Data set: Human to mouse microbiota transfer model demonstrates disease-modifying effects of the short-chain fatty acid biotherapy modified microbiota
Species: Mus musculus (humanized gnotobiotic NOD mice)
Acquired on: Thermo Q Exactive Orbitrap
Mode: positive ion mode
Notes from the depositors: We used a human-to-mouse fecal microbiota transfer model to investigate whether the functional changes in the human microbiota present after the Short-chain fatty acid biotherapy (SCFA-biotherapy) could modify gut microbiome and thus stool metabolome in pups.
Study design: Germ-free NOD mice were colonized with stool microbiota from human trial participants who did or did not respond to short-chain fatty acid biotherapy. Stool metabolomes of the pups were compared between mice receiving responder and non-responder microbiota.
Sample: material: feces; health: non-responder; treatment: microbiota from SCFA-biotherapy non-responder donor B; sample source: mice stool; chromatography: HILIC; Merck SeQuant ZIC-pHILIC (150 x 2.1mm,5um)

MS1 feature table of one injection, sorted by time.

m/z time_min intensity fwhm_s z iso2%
285.145 15.62 1.7e6 11 - -
302.100 15.62 1.3e6 20 - -
272.160 15.64 3.9e6 16 - -
287.136 15.64 3.6e6 19 - -
310.150 15.64 1.7e6 26 - -
274.092 15.64 1.3e6 20 - -
418.231 15.64 1.0e6 17 - -
375.199 15.64 1.0e6 16 - -
421.146 15.64 1.0e6 18 - -
452.216 15.66 1.7e6 15 - -
297.097 15.67 2.8e6 16 - -
195.030 15.67 1.4e6 12 - -
281.123 15.67 1.2e6 15 - -
304.151 15.69 1.5e6 16 - -
397.234 15.69 1.1e6 12 - -
319.165 15.69 1.0e6 14 - -
288.120 15.70 2.3e6 15 - -
278.088 15.70 1.5e6 19 - -
375.117 15.70 1.2e6 15 - -
246.109 15.70 1.2e6 18 - -
316.187 15.70 9.9e5 21 - -
150.077 15.72 2.4e6 16 - -
231.098 15.72 2.2e6 15 - -
361.182 15.72 1.3e6 21 - -
218.122 15.73 2.7e6 20 - -
264.619 15.73 2.2e6 14 - -
206.103 15.73 1.8e6 16 - -
324.130 15.73 1.4e6 19 - -
445.194 15.73 1.4e6 31 - -
340.188 15.73 1.1e6 34 - -
538.226 15.75 1.8e6 16 1 -
398.133 15.76 3.4e6 16 - -
408.166 15.76 1.4e6 16 - -
212.068 15.76 1.1e6 16 - -
316.160 15.78 4.4e6 28 1 -
342.167 15.78 4.0e6 17 1 -
258.108 15.78 1.2e6 9 - -
243.108 15.79 2.0e6 16 - -
382.159 15.79 1.7e6 15 - -
206.067 15.81 1.6e6 17 - -
463.205 15.81 1.4e6 71 - -
269.187 15.81 1.2e6 32 - -
389.119 15.82 1.4e6 6 - -
198.086 15.84 5.1e6 16 - -
311.161 15.84 3.2e6 17 - -
317.146 15.84 3.1e6 17 - -
242.125 15.84 1.4e6 12 - -
444.221 15.85 3.6e6 15 1 -
244.166 15.85 2.9e6 51 - -
367.114 15.85 2.3e6 16 1 -
216.057 15.85 1.4e6 15 - -
176.091 15.85 1.2e6 10 - -
176.132 15.85 1.1e6 7 - -
288.082 15.85 1.0e6 8 - -
372.186 15.87 2.4e6 16 - -
115.087 15.87 1.3e6 15 - -
323.146 15.88 3.6e6 35 - -
479.251 15.88 1.3e6 16 - -
373.196 15.88 1.0e6 8 - -
113.071 15.90 3.8e6 14 - -
222.614 15.90 3.4e6 16 2 -
127.069 15.90 2.4e6 15 - -
306.150 15.90 1.9e6 20 - -
177.100 15.90 1.7e6 16 - -
232.082 15.90 1.3e6 17 - -
298.104 15.91 2.6e6 27 - -
324.192 15.91 2.2e6 16 - -
296.161 15.91 1.6e6 16 - -
235.093 15.91 1.3e6 29 - -
176.120 15.91 1.2e6 16 - -
272.173 15.93 2.0e6 28 - -
339.155 15.93 1.8e6 12 - -
233.125 15.93 1.7e6 15 - -
312.157 15.93 1.1e6 12 - -
273.120 15.94 3.1e6 13 - -
330.119 15.94 2.0e6 16 - -
261.120 15.94 1.7e6 17 - -
452.176 15.94 1.7e6 16 - -
370.174 15.94 1.3e6 17 - -
176.129 15.94 1.2e6 6 - -
275.173 15.94 1.2e6 13 - -
209.140 15.94 1.0e6 17 - -
110.057 15.94 1.0e6 15 - -
392.131 15.94 9.8e5 17 - -
215.063 15.96 1.1e6 18 - -
303.118 15.98 3.0e6 16 - -
132.102 15.98 1.1e6 17 - -
358.210 15.98 1.1e6 15 - -
295.150 15.98 1.0e6 15 - -
287.124 15.98 9.8e5 14 - -
337.198 15.99 1.4e6 29 - -
248.088 15.99 1.2e6 18 - -
230.211 15.99 1.0e6 17 - -
118.061 16.01 1.7e6 12 - -
413.240 16.01 1.4e6 17 - -
365.106 16.01 1.3e6 19 - -
486.183 16.01 1.2e6 23 - -
360.150 16.02 3.9e6 59 - -
276.167 16.02 1.6e6 16 - -
267.135 16.02 1.5e6 11 - -
261.157 16.02 1.4e6 14 - -
341.123 16.04 3.3e6 15 1 -
289.115 16.04 3.1e6 18 1 -
398.192 16.04 2.1e6 19 1 -
282.154 16.04 1.2e6 8 - -
390.200 16.04 1.1e6 16 - -
352.216 16.04 1.1e6 27 - -
290.089 16.04 1.0e6 44 - -
260.120 16.05 1.2e6 25 - -
253.119 16.05 1.2e6 12 - -
464.200 16.07 2.5e6 17 1 -
472.208 16.07 2.2e6 39 1 -
270.145 16.07 1.3e6 29 - -
233.150 16.08 3.9e6 15 1 -
375.177 16.08 2.8e6 16 - -
310.177 16.08 2.4e6 17 - -
294.131 16.08 1.7e6 28 - -
381.080 16.10 3.2e6 31 1 -
307.096 16.10 2.0e6 15 - -
234.044 16.10 1.6e6 14 - -
283.141 16.10 1.4e6 18 - -
295.166 16.10 1.2e6 14 - -
427.245 16.11 4.8e6 19 1 -
417.185 16.11 1.7e6 21 - -
271.129 16.11 1.5e6 15 - -
248.161 16.11 1.4e6 12 - -
351.177 16.13 4.2e6 32 1 -
319.162 16.13 2.4e6 18 - -
286.177 16.13 1.2e6 15 - -
192.033 16.13 1.1e6 20 - -
289.096 16.13 1.0e6 47 - -
257.150 16.16 2.2e6 20 1 -
380.203 16.16 2.0e6 23 - -
364.171 16.16 1.8e6 17 - -
270.101 16.16 1.7e6 13 - -
353.207 16.18 1.7e6 13 - -
376.184 16.18 1.3e6 62 - -
261.145 16.19 2.5e6 15 - -
171.150 16.19 1.2e6 23 - -
269.137 16.19 1.2e6 14 - -
192.139 16.19 1.2e6 57 - -
345.168 16.19 1.0e6 10 - -
329.172 16.22 4.2e6 15 - -
98.060 16.22 4.1e6 14 - -
338.184 16.22 3.2e6 15 - -
335.164 16.22 1.2e6 19 - -
302.172 16.24 1.1e6 14 - -
291.154 16.25 1.5e6 19 - -
408.210 16.27 3.0e6 18 1 -
405.237 16.27 2.0e6 14 - -
345.106 16.27 1.7e6 22 1 -
343.161 16.27 1.2e6 20 - -
361.159 16.27 1.2e6 20 - -
291.132 16.27 1.1e6 14 - -
372.117 16.28 1.4e6 19 - -
233.114 16.28 1.0e6 14 - -
239.151 16.30 1.2e6 42 - -
172.072 16.31 1.6e6 17 - -
400.209 16.31 1.2e6 19 - -
410.214 16.31 1.0e6 18 - -
271.141 16.36 4.6e6 18 2 -
285.157 16.36 2.3e6 21 1 -
197.098 16.36 1.4e6 19 - -
253.155 16.36 9.8e5 44 - -
325.161 16.38 3.5e6 25 - -
308.098 16.38 1.4e6 17 - -
205.119 16.38 1.1e6 12 - -
363.117 16.39 1.6e6 23 - -
262.152 16.39 1.6e6 16 - -
326.050 16.41 3.1e6 92 - -
267.135 16.41 2.0e6 13 - -
282.194 16.41 1.3e6 24 - -
327.107 16.42 3.2e6 15 1 -
438.221 16.42 3.1e6 19 1 -
264.072 16.42 3.0e6 15 1 -
303.180 16.42 1.3e6 15 - -
234.146 16.42 1.1e6 14 - -
421.245 16.44 1.1e6 19 1 -
358.144 16.44 1.0e6 18 - -
192.118 16.44 9.9e5 12 - -
300.096 16.45 4.6e6 13 1 -
317.146 16.45 2.2e6 18 - -
168.030 16.47 1.9e6 17 - -
278.088 16.47 1.7e6 21 - -
284.122 16.47 1.0e6 13 - -
261.049 16.47 9.9e5 17 - -
378.187 16.50 1.3e6 17 1 -
491.301 16.50 1.3e6 70 - -
219.098 16.50 1.1e6 14 - -
329.098 16.51 2.7e6 15 1 -
404.215 16.53 3.7e6 30 1 -
185.056 16.53 1.3e6 16 - -
344.173 16.53 1.1e6 7 - -
234.109 16.53 1.0e6 18 - -
531.269 16.55 2.6e6 30 1 -
258.145 16.55 2.1e6 17 - -
204.135 16.55 1.4e6 18 - -
275.172 16.55 1.1e6 18 - -
305.147 16.58 9.8e5 22 - -
205.083 16.59 2.1e6 15 - -
